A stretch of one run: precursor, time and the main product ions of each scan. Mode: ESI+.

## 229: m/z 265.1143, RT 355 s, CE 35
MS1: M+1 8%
    {122.0577, 4}
    {133.0388, 100}
    {144.0708, 2}

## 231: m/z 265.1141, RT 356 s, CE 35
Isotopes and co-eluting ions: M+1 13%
    {122.0323, 7}
    {133.0055, 100}
    {144.1160, 4}

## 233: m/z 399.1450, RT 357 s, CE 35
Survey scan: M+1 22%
    {136.1187, 3}
    {250.0667, 100}
    {251.1005, 9}
    {263.9923, 3}
    {298.1237, 36}
    {299.0765, 5}

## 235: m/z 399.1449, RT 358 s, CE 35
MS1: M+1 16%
    {136.0832, 3}
    {250.1583, 100}
    {251.2574, 10}
    {264.0661, 3}
    {298.0518, 41}
    {299.0919, 4}

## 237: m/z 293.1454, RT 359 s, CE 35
    {130.1479, 3}
    {147.0217, 100}
    {248.9971, 29}

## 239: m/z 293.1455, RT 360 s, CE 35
    {130.0595, 4}
    {147.0132, 100}
    {249.1142, 15}

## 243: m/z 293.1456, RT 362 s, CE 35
    {129.9655, 5}
    {147.0586, 100}
    {249.0545, 55}

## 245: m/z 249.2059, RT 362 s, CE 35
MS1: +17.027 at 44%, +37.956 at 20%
    {101.0965, 8}
    {114.9905, 32}
    {117.0462, 14}
    {173.0229, 100}
    {174.0866, 4}
    {175.0617, 8}
    {231.0941, 6}

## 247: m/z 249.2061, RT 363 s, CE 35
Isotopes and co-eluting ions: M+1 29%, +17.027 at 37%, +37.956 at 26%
    {100.9812, 5}
    {114.9477, 30}
    {117.0453, 12}
    {173.0082, 100}
    {173.9984, 3}
    {175.0149, 6}
    {230.1429, 4}
    {231.0418, 7}

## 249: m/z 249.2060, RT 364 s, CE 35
    {101.0515, 7}
    {115.0007, 30}
    {116.9923, 11}
    {132.9889, 2}
    {142.0795, 2}
    {172.9841, 100}
    {174.0477, 5}
    {175.0497, 5}
    {230.1093, 5}
    {231.0181, 7}

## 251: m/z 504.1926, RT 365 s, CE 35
    {147.9702, 100}
    {357.0327, 70}
    {367.1929, 2}
    {405.0045, 6}
    {405.9660, 2}
    {485.7534, 6}

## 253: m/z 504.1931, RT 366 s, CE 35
    {148.0515, 100}
    {355.9974, 3}
    {357.0405, 52}
    {404.8256, 3}
    {485.8979, 2}

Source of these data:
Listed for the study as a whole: Lotus japonicus, blank sample
Acquired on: LTQ-FT (Thermo Fisher Scientific)
Run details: tissue: flower; organism: Lotus japonicus; ecotype: MG-20
Project: Lotus japonicus flower metabolite analysis
Accession: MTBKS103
